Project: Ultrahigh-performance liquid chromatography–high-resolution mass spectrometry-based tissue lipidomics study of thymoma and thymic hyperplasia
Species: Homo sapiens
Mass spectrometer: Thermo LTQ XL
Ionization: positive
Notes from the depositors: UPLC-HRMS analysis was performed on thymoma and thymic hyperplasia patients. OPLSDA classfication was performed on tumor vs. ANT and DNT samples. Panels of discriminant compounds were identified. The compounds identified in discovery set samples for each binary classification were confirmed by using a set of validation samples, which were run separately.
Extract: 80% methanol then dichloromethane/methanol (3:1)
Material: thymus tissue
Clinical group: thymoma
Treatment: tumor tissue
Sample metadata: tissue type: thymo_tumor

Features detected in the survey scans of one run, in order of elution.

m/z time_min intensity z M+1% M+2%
594.486 4.93 1.3e5 1 22 5
852.549 4.93 3.3e4 1 39 -
420.420 4.93 2.9e4 1 22 -
138.055 4.94 1.2e5 - - -
675.517 4.94 1.5e4 - - -
103.111 4.96 3.8e4 - - -
900.559 5.01 1.1e5 1 42 12
767.686 5.01 2.9e4 1 54 19
675.675 5.01 2.6e4 - - -
1170.747 5.04 4.0e4 1 74 -
198.168 5.04 2.2e4 - - -
458.434 5.05 2.7e4 1 32 -
780.581 5.07 4.2e4 1 48 -
445.367 5.07 4.1e4 1 35 -
701.584 5.07 3.5e4 - - -
780.522 5.07 3.4e4 1 46 -
730.509 5.08 4.6e4 1 49 -
701.534 5.08 2.9e4 1 44 -
774.564 5.10 6.5e4 1 37 -
734.568 5.10 4.8e4 1 40 -
379.354 5.10 3.9e4 - - -
742.537 5.10 3.3e4 1 45 -
540.498 5.10 2.8e4 1 40 -
809.589 5.10 1.6e4 - - -
723.541 5.12 6.8e4 - - -
694.523 5.12 6.8e4 1 40 -
768.494 5.12 2.2e4 - - -
672.541 5.12 2.2e4 - - -
182.637 5.12 1.6e4 - - -
336.326 5.12 1.6e4 - - -
752.521 5.13 1.6e5 1 39 -
360.323 5.13 3.8e4 1 29 -
731.566 5.13 2.3e4 - - -
148.060 5.15 1.0e5 - - -
142.026 5.15 8.3e4 - - -
237.092 5.15 8.2e4 - - -
177.034 5.15 4.7e4 - - -
134.044 5.15 3.9e4 - - -
1175.702 5.15 3.6e4 1 60 -
156.077 5.15 2.4e4 - - -
1155.743 5.15 1.9e4 - - -
730.484 5.15 1.8e4 - - -
792.552 5.16 5.7e4 1 49 -
746.512 5.16 3.9e4 1 44 -
858.589 5.16 3.3e4 1 19 -
147.113 5.16 2.7e4 - - -
200.036 5.16 2.5e4 - - -
384.746 5.16 1.9e4 2 58 -
105.042 5.17 1.5e5 - - -
370.256 5.17 5.9e4 2 52 -
814.557 5.17 4.8e4 1 52 -
727.575 5.17 4.6e4 1 57 -
423.306 5.17 3.1e4 - - -
757.517 5.17 3.0e4 - - -
175.119 5.17 2.5e4 - - -
102.033 5.17 2.1e4 - - -
760.564 5.17 2.0e4 - - -
712.490 5.17 1.8e4 - - -
800.578 5.17 1.7e4 1 38 -
750.564 5.17 1.6e4 - - -
795.514 5.19 6.0e4 1 37 -
773.541 5.19 2.3e4 - - -
414.773 5.19 2.2e4 - - -
756.475 5.19 2.2e4 - - -
422.762 5.20 1.5e5 2 51 -
806.515 5.20 8.4e4 1 54 22
397.754 5.20 5.5e4 2 37 -
816.573 5.20 3.7e4 1 65 -
806.437 5.20 3.6e4 1 62 -
416.364 5.20 3.5e4 - - -
428.388 5.20 3.5e4 - - -
408.419 5.20 2.8e4 - - -
806.411 5.20 2.7e4 3 77 -
386.378 5.20 2.7e4 - - -
147.076 5.20 2.7e4 - - -
429.502 5.20 2.4e4 - - -
1192.316 5.20 1.9e4 - - -
431.351 5.20 1.9e4 - - -
757.463 5.20 1.6e4 - - -
807.599 5.22 1.4e5 1 30 -
825.541 5.22 4.9e4 2 91 -
862.047 5.22 3.3e4 - - -
189.141 5.22 2.4e4 - - -
852.549 5.22 2.4e4 1 54 -
806.801 5.22 2.4e4 - - -
806.319 5.22 2.3e4 3 235 -
834.527 5.22 2.0e4 - - -
408.335 5.22 2.0e4 - - -
1180.312 5.22 2.0e4 2 140 -
355.368 5.22 1.9e4 - - -
201.645 5.23 6.8e4 2 17 -
807.632 5.23 5.5e4 - - -
800.538 5.23 3.3e4 2 146 -
806.368 5.23 3.0e4 3 124 -
434.323 5.23 2.4e4 - - -
726.505 5.23 2.3e4 - - -
966.382 5.23 2.2e4 - - -
805.572 5.23 2.2e4 - - -
807.710 5.23 2.1e4 - - -
806.342 5.23 2.1e4 3 213 -
